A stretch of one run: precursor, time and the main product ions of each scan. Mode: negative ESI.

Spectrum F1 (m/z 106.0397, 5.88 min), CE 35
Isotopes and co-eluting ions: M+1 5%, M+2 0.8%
high [>40%]	106.0398
mid [10-40%]	64.0180	65.0133
low [<10%]	59.9952

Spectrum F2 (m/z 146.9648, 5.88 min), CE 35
high [>40%]	61.9871

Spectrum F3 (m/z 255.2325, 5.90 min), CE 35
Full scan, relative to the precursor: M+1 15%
high [>40%]	255.2329

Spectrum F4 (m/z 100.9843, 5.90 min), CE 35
high [>40%]	56.9946	58.0286	61.9872
mid [10-40%]	53.9297	54.0422	64.9477	74.9928	80.9692	83.0349	83.9474

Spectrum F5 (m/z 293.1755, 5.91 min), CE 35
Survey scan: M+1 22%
high [>40%]	220.1465	221.1543	236.1051
mid [10-40%]	61.9871	293.1777
low [<10%]	79.9561	146.9650	192.1149

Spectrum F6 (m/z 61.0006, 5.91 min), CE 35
high [>40%]	60.9919

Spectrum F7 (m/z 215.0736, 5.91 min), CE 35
high [>40%]	215.0735
mid [10-40%]	65.9570	66.9648	149.1155
low [<10%]	92.0494	93.0525	142.9964	143.9997	144.0080	147.0997

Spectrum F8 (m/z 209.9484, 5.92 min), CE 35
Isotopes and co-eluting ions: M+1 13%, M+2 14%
high [>40%]	61.9871	209.9485
low [<10%]	141.0005

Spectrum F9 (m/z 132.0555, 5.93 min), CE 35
high [>40%]	67.0290	91.0290	132.0557
mid [10-40%]	65.0133	81.0445	93.0000	105.0448
low [<10%]	64.0180	77.0131	90.8624

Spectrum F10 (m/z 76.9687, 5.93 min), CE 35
high [>40%]	76.9688
low [<10%]	59.9661	59.9840

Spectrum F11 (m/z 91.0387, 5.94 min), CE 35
high [>40%]	50.0023	59.0126	74.9895
mid [10-40%]	59.9660	75.9608	89.0233
low [<10%]	64.0180	65.0132	71.0126	72.9919

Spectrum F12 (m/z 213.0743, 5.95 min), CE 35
high [>40%]	213.0779
mid [10-40%]	64.9690	149.1154
low [<10%]	63.9612	92.0493	93.0526	136.0427	141.0004	142.0040	147.0998

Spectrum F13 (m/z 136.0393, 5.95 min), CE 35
high [>40%]	61.9870	63.9612	66.0337	109.9409	136.0397
mid [10-40%]	80.9583	86.9925	92.0494

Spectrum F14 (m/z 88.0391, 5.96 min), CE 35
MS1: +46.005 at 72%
high [>40%]	88.0393
mid [10-40%]	63.9496	84.0325

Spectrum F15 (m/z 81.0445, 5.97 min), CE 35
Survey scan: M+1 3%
high [>40%]	81.0446
mid [10-40%]	65.0133
low [<10%]	64.0180

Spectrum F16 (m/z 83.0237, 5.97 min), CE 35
high [>40%]	83.0238
mid [10-40%]	66.9580

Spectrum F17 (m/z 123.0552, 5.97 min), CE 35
high [>40%]	81.0446	123.0553
mid [10-40%]	56.9946	58.0286	64.0182	82.0285
low [<10%]	61.0265	65.0134	83.9172

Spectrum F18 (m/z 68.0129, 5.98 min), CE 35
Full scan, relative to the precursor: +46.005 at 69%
high [>40%]	68.0129
mid [10-40%]	50.0024
low [<10%]	57.0720	65.9973

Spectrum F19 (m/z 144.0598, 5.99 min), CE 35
high [>40%]	86.0632	99.0665	99.9246	118.0400
mid [10-40%]	57.9563	62.9729	72.9858	87.8658	98.1093	119.0259

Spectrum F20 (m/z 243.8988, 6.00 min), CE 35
high [>40%]	61.9871
mid [10-40%]	197.9058	243.8992

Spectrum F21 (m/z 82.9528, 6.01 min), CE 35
high [>40%]	82.9529
low [<10%]	66.9580	81.0333

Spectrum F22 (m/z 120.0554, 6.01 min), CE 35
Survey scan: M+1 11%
high [>40%]	120.0555
low [<10%]	61.9871	65.0132	73.0266	73.0791	79.0289	83.9409	84.0363	84.0396

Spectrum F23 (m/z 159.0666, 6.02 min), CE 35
high [>40%]	61.9871	78.9176
mid [10-40%]	65.0134	93.0527	106.0397	115.0752	132.0557	159.0665
low [<10%]	113.0960	118.0398

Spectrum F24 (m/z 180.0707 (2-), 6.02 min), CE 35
high [>40%]	83.0490
mid [10-40%]	81.0333
low [<10%]	61.9871	103.9192	222.1059

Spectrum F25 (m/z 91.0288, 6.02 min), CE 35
high [>40%]	59.0126	91.0289
mid [10-40%]	50.0024	74.9895
low [<10%]	59.9661	64.0181	71.0126	72.9919	75.9610	89.0233

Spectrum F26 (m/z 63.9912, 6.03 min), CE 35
high [>40%]	63.9913
low [<10%]	63.9612

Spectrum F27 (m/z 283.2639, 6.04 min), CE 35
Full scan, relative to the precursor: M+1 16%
high [>40%]	283.2641

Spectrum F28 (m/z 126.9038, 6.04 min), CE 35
high [>40%]	126.9039
low [<10%]	83.0488

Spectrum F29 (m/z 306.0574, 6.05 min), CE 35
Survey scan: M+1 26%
high [>40%]	61.9871

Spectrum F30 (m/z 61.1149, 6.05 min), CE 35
high [>40%]	60.9919

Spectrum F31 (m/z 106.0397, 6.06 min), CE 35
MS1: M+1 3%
high [>40%]	106.0399
mid [10-40%]	64.0181	65.0133
low [<10%]	59.9953	65.9976

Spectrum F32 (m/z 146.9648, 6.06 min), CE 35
high [>40%]	61.9871

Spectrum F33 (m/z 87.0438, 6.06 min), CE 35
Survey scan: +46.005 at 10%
high [>40%]	87.0439
low [<10%]	51.0024	51.9495

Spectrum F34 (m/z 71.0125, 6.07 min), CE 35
high [>40%]	71.0126
low [<10%]	55.0908	59.0908	63.5698

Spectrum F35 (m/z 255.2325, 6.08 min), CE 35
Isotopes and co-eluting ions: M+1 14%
high [>40%]	255.2329

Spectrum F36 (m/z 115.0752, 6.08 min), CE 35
high [>40%]	115.0753
mid [10-40%]	59.0127	71.0489
low [<10%]	51.9831	71.0126	73.0395	86.8894	97.0282

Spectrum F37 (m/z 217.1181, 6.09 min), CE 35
high [>40%]	126.9039	145.0115	173.0924	187.1080	217.1191
mid [10-40%]	57.0087	104.1033	132.8317

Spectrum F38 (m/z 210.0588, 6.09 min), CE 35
high [>40%]	61.9871
mid [10-40%]	141.0005	156.0115	210.0588

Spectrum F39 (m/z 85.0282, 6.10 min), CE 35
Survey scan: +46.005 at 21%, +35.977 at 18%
high [>40%]	68.9549	85.0282
low [<10%]	50.0136

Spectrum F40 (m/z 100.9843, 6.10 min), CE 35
high [>40%]	56.9946	61.9871
mid [10-40%]	58.0285	60.9920	84.9502	86.9921

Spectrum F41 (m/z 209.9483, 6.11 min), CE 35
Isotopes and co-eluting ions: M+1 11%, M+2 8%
high [>40%]	61.9872	209.9486
mid [10-40%]	141.0006	156.0116

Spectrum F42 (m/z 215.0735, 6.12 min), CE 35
high [>40%]	215.0737
mid [10-40%]	65.9570	66.9648	149.1155
low [<10%]	93.0527	138.0386	142.9965	143.9997	144.0079	147.0999

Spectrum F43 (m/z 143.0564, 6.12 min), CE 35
high [>40%]	53.9866	73.0719	85.0512	89.8896	98.0631	99.9245	143.0563

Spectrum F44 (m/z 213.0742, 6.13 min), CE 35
high [>40%]	213.0780
mid [10-40%]	64.9690	149.1156
low [<10%]	63.9612	92.0494	93.0527	136.0428	141.0006	142.0041	147.0999

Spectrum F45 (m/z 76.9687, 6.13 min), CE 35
high [>40%]	76.9688
low [<10%]	59.9660	59.9841

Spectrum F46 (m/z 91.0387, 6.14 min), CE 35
high [>40%]	50.0024	59.0126	74.9895
mid [10-40%]	64.0180	75.9609
low [<10%]	58.0048	59.9661	71.0126	72.9919	89.0232

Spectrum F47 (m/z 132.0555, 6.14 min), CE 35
high [>40%]	67.0289	91.0289	132.0556
mid [10-40%]	65.0133	77.0132	81.0446	93.0001	105.0445
low [<10%]	73.9223

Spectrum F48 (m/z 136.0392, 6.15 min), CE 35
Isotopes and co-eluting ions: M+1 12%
high [>40%]	92.0494	109.9408	136.0396
mid [10-40%]	63.9613	70.0550	71.9679	73.0752

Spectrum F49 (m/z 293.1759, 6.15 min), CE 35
high [>40%]	220.1465	221.1543	236.1052
mid [10-40%]	293.1778
low [<10%]	61.9872	71.0125	192.1149

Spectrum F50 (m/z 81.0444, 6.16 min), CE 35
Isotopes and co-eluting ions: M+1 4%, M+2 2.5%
high [>40%]	81.0446
mid [10-40%]	65.0133
low [<10%]	64.0181

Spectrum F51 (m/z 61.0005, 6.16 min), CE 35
high [>40%]	60.9918

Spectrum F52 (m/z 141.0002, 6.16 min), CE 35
high [>40%]	63.9611	74.9925	141.0008
mid [10-40%]	63.9747	64.0910	71.9253	77.0499	83.8843

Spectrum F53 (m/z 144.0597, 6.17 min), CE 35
high [>40%]	99.0664
mid [10-40%]	65.9973	69.9234	71.0441	72.8757	72.8972	86.0633	99.9245	118.0399	129.9187

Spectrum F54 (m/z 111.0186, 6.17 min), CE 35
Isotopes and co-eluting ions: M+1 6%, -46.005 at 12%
high [>40%]	111.0188
low [<10%]	52.0817	59.0310	86.8945	104.0483	107.0378

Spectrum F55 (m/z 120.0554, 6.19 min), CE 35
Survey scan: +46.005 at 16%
high [>40%]	120.0556
low [<10%]	55.9348	60.0549	61.9871	66.9794	68.0223	69.8826	72.9846	79.0289	103.8544

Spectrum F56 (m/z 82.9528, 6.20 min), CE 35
high [>40%]	82.9529
low [<10%]	66.9580

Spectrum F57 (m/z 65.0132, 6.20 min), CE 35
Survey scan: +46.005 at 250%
high [>40%]	65.0133
low [<10%]	63.9454	63.9612	64.0054	64.9691	64.9885

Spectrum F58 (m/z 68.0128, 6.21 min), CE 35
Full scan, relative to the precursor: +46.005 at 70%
high [>40%]	68.0129
mid [10-40%]	50.0024
low [<10%]	50.3465	51.3655	61.3792	62.8733

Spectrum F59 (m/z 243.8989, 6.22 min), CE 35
high [>40%]	61.9871
mid [10-40%]	197.9058	243.8992
low [<10%]	130.0862	226.1190

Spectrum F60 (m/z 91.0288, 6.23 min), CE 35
high [>40%]	91.0289
mid [10-40%]	50.0024	59.0126	74.9895
low [<10%]	58.0048	59.9660	64.0180	72.9919	75.9610	89.0231

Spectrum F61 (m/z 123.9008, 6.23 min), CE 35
high [>40%]	123.9010
low [<10%]	54.9639	61.9872	69.9714	72.9042	75.0858	82.0286	82.0398	85.0755

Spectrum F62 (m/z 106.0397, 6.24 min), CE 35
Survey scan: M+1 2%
high [>40%]	106.0398
mid [10-40%]	65.0133
low [<10%]	59.9953	64.0180	89.0577

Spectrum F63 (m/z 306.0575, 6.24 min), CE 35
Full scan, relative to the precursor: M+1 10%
high [>40%]	61.9871

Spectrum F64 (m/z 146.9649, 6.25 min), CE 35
high [>40%]	61.9871

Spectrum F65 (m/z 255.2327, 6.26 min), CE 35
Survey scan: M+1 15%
high [>40%]	255.2328

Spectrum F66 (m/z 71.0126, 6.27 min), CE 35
high [>40%]	71.0126
low [<10%]	51.6810	57.0395	63.7748	64.9013

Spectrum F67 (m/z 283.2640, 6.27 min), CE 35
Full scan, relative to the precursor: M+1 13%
high [>40%]	283.2642

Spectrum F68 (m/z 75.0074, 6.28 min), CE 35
high [>40%]	75.0075
mid [10-40%]	59.9661
low [<10%]	59.7792	66.4630	72.4031

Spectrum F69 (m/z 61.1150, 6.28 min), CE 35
high [>40%]	60.9918

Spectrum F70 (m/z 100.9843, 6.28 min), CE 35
high [>40%]	56.9945	60.9918
mid [10-40%]	58.0288

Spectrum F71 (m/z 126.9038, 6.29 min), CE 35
high [>40%]	126.9039
low [<10%]	84.0817	85.0395	101.8924

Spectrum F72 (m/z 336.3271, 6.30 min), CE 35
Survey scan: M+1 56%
high [>40%]	336.3273
low [<10%]	58.0285	61.9872	88.9450	111.0398	163.8463	274.8797	302.0360	310.0858	318.8869

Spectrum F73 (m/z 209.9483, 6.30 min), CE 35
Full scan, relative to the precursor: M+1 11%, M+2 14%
high [>40%]	61.9871	209.9484
mid [10-40%]	141.0005	156.0115
low [<10%]	63.9612	64.9690	92.0493

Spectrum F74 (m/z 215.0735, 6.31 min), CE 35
high [>40%]	215.0736
mid [10-40%]	65.9570	66.9648	149.1155
low [<10%]	93.0527	138.0385	142.9962	143.9998	144.0080	147.0998

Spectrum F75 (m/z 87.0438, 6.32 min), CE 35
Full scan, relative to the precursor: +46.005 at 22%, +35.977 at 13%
high [>40%]	87.0439
low [<10%]	52.2577	58.7122	61.6911	65.2350	72.4456	82.2332

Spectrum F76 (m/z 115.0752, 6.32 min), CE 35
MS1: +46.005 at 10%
high [>40%]	115.0753
mid [10-40%]	59.0126	71.0125	71.0489
low [<10%]	53.0302	58.9026	67.9893	89.0776	97.9297

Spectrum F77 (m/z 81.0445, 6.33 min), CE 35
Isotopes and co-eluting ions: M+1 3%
high [>40%]	81.0446
mid [10-40%]	65.0133
low [<10%]	64.0180

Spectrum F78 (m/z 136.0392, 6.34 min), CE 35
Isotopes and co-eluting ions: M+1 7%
high [>40%]	57.0309	63.9647	65.0132	67.0288	92.0492	109.9406	118.0396	136.0392
mid [10-40%]	65.0750	127.1583

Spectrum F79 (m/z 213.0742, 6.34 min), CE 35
high [>40%]	213.0780
mid [10-40%]	63.9612	64.9690	149.1155
low [<10%]	92.0493	93.0527	136.0428	141.0006	142.0041	147.0999

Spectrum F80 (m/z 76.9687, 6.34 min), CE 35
high [>40%]	76.9688
low [<10%]	59.9660	59.9841

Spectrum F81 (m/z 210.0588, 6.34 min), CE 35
high [>40%]	61.9871	210.0589
mid [10-40%]	141.0005	156.0115
low [<10%]	63.9612	64.9690	92.0494

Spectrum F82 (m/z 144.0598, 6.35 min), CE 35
high [>40%]	65.0132	86.0631	99.0664	99.9245
mid [10-40%]	62.0745	71.0025	87.9416	118.0399

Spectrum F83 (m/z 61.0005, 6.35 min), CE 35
high [>40%]	60.9919

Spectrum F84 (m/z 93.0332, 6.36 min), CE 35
high [>40%]	93.0333
low [<10%]	50.9645	65.0133	65.0385	65.9973	73.0103	74.9895

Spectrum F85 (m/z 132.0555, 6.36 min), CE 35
high [>40%]	67.0289	91.0290	132.0557
mid [10-40%]	65.0133	77.0133	81.0446	93.0000	98.9294	105.0447	122.0899

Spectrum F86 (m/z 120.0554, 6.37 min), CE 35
high [>40%]	120.0556
low [<10%]	61.9872	69.9189	72.9046	72.9253	73.0363	79.0289	103.9191	109.0102

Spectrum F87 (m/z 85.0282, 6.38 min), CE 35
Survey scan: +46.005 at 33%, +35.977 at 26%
high [>40%]	68.9551	85.0283

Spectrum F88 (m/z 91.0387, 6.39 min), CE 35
high [>40%]	50.0024	59.0126	74.9895
mid [10-40%]	59.9661	64.0181	65.0133	72.9919	75.9610
low [<10%]	76.9255

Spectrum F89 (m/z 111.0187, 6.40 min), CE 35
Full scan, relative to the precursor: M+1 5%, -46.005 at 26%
high [>40%]	111.0188
low [<10%]	58.0285	68.0129	83.0489

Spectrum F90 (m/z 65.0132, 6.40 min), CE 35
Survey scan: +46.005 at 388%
high [>40%]	65.0133
low [<10%]	51.9583	52.9623

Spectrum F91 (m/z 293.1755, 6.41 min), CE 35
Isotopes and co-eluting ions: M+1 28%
high [>40%]	220.1466	221.1543	236.1052
mid [10-40%]	61.9872	293.1776
low [<10%]	71.0126	146.9651	192.1150

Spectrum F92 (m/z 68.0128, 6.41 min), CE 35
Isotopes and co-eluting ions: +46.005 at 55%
high [>40%]	68.0129
mid [10-40%]	50.0024
low [<10%]	65.9974

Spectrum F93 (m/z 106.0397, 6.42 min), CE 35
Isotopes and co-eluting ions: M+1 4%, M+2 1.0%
high [>40%]	106.0398
mid [10-40%]	64.0180	65.0133
low [<10%]	53.0706	59.9953	73.0652	76.9119	79.0289	79.9521	101.8836

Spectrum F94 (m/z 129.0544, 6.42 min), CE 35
high [>40%]	80.8927	83.0489	85.0646	111.0442	129.0545
mid [10-40%]	52.9959

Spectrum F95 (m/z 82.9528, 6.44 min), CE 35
high [>40%]	82.9529
low [<10%]	66.9580

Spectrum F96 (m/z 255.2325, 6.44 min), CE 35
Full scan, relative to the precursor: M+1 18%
high [>40%]	255.2328
low [<10%]	216.1638

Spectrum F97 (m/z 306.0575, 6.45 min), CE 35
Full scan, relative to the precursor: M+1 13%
high [>40%]	61.9871

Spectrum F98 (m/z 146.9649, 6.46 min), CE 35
high [>40%]	61.9871

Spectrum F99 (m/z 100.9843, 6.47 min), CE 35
high [>40%]	56.9946	60.9919	61.9872	74.9926
mid [10-40%]	52.9835	58.0287	60.0728	69.9907	70.0977	73.0934

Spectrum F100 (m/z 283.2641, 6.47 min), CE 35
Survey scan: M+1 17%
high [>40%]	283.2641

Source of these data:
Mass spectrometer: Q Exactive
Setting: Puget Sound seawater, 8 m depth, summer
Material: marine particulate matter on filter
Dose: 90 nM
Time: 48 hours
Latitude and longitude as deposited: 48.15 N, 123.01 W
Method: HILIC negative mode DDA
Treatment: 13C7,15N-labelled homarine
Project: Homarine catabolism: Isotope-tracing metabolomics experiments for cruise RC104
